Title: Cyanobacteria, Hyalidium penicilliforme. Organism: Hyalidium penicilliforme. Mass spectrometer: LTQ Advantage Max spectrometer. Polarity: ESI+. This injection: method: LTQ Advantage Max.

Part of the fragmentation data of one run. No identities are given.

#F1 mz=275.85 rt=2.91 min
data:
  - [146.89, 16]
  - [215.25, 13]
  - [229.83, 40]
  - [236.80, 13]
  - [245.66, 18]
  - [247.78, 45]
  - [252.70, 100]
  - [257.07, 35]
  - [257.83, 57]
  - [260.99, 40]
  - [261.78, 58]
  - [264.27, 24]
  - [266.52, 28]
  - [267.21, 32]
  - [270.37, 50]
  - [271.56, 22]
  - [272.75, 23]
  - [276.01, 16]

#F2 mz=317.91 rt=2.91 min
data:
  - [186.85, 100]
  - [198.87, 22]
  - [200.93, 93]
  - [213.02, 20]
  - [229.08, 16]
  - [257.72, 43]
  - [258.76, 21]
  - [259.55, 19]
  - [273.03, 26]
  - [289.88, 34]
  - [294.34, 50]
  - [294.97, 44]
  - [295.71, 23]
  - [299.16, 25]
  - [300.05, 64]
  - [302.09, 25]
  - [308.14, 17]
  - [308.85, 38]

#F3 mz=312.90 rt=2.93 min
data:
  - [148.76, 26]
  - [204.70, 63]
  - [238.24, 12]
  - [277.07, 22]
  - [282.33, 10]
  - [283.21, 11]
  - [284.57, 18]
  - [289.63, 71]
  - [290.85, 26]
  - [294.67, 100]
  - [297.93, 14]
  - [301.33, 13]
  - [303.37, 35]
  - [304.22, 47]
  - [305.55, 14]
  - [306.45, 11]
  - [307.25, 63]
  - [312.75, 13]

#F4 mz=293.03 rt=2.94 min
data:
  - [99.86, 8]
  - [145.97, 15]
  - [164.03, 32]
  - [242.98, 8]
  - [243.68, 11]
  - [244.40, 7]
  - [269.62, 48]
  - [270.72, 10]
  - [275.06, 100]
  - [277.59, 11]
  - [278.30, 7]
  - [282.83, 8]
  - [283.48, 14]
  - [284.10, 20]
  - [284.75, 5]
  - [287.00, 8]
  - [288.12, 5]
  - [289.14, 4]

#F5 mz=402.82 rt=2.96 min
data:
  - [245.01, 28]
  - [306.74, 26]
  - [334.83, 28]
  - [345.86, 44]
  - [358.39, 25]
  - [364.81, 81]
  - [366.75, 45]
  - [371.01, 27]
  - [371.82, 26]
  - [373.72, 29]
  - [380.07, 46]
  - [380.96, 43]
  - [384.23, 63]
  - [384.98, 100]
  - [387.90, 25]
  - [390.70, 46]
  - [393.20, 45]
  - [393.96, 90]

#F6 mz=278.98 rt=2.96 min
data:
  - [85.87, 44]
  - [119.89, 43]
  - [148.89, 23]
  - [165.95, 43]
  - [204.67, 100]
  - [218.72, 12]
  - [232.90, 12]
  - [234.98, 6]
  - [242.69, 6]
  - [247.10, 7]
  - [255.66, 25]
  - [256.51, 7]
  - [260.94, 14]
  - [263.97, 6]
  - [268.91, 7]
  - [269.69, 11]
  - [273.50, 13]
  - [275.29, 14]

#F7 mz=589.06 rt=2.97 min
data:
  - [363.10, 4]
  - [421.43, 5]
  - [422.95, 30]
  - [441.00, 5]
  - [456.04, 4]
  - [468.08, 4]
  - [471.08, 4]
  - [499.04, 7]
  - [507.13, 5]
  - [542.85, 100]
  - [547.00, 4]
  - [552.67, 6]
  - [570.14, 8]
  - [571.28, 9]
  - [572.40, 4]
  - [573.41, 16]
  - [574.21, 6]
  - [577.29, 8]

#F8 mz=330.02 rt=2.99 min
data:
  - [184.84, 9]
  - [198.83, 43]
  - [212.28, 11]
  - [213.03, 100]
  - [266.34, 7]
  - [268.53, 7]
  - [298.42, 9]
  - [301.55, 10]
  - [306.32, 18]
  - [306.94, 29]
  - [307.86, 15]
  - [311.88, 26]
  - [314.66, 11]
  - [317.46, 8]
  - [318.29, 14]
  - [320.45, 16]
  - [321.29, 37]
  - [324.12, 23]

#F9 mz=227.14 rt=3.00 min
data:
  - [164.08, 3]
  - [165.99, 11]
  - [181.02, 7]
  - [182.11, 3]
  - [190.89, 4]
  - [191.94, 12]
  - [198.83, 6]
  - [203.82, 7]
  - [208.90, 21]
  - [210.01, 100]
  - [211.73, 5]
  - [212.51, 2]
  - [216.61, 5]
  - [217.93, 14]
  - [218.63, 3]
  - [220.73, 3]
  - [221.59, 6]
  - [227.14, 5]

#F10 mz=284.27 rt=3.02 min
data:
  - [223.33, 17]
  - [224.41, 14]
  - [234.95, 17]
  - [253.25, 20]
  - [260.75, 100]
  - [261.83, 35]
  - [265.40, 14]
  - [266.03, 54]
  - [267.00, 14]
  - [268.69, 14]
  - [269.75, 33]
  - [272.72, 33]
  - [274.03, 16]
  - [274.91, 45]
  - [275.81, 23]
  - [276.73, 16]
  - [278.13, 21]
  - [281.02, 20]

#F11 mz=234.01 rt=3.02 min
data:
  - [104.98, 100]
  - [175.75, 14]
  - [190.25, 12]
  - [193.10, 17]
  - [206.13, 23]
  - [210.60, 33]
  - [211.62, 12]
  - [213.67, 11]
  - [216.01, 33]
  - [217.56, 11]
  - [218.40, 31]
  - [219.04, 38]
  - [219.81, 30]
  - [221.65, 16]
  - [224.03, 15]
  - [227.94, 13]
  - [228.62, 12]
  - [229.82, 15]

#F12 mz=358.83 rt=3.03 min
data:
  - [212.91, 25]
  - [241.71, 22]
  - [298.15, 24]
  - [313.32, 31]
  - [314.49, 31]
  - [328.04, 27]
  - [330.47, 26]
  - [336.11, 59]
  - [336.98, 26]
  - [337.88, 22]
  - [340.15, 33]
  - [341.11, 71]
  - [341.89, 26]
  - [345.47, 25]
  - [348.92, 100]
  - [349.71, 67]
  - [350.57, 49]
  - [358.76, 31]
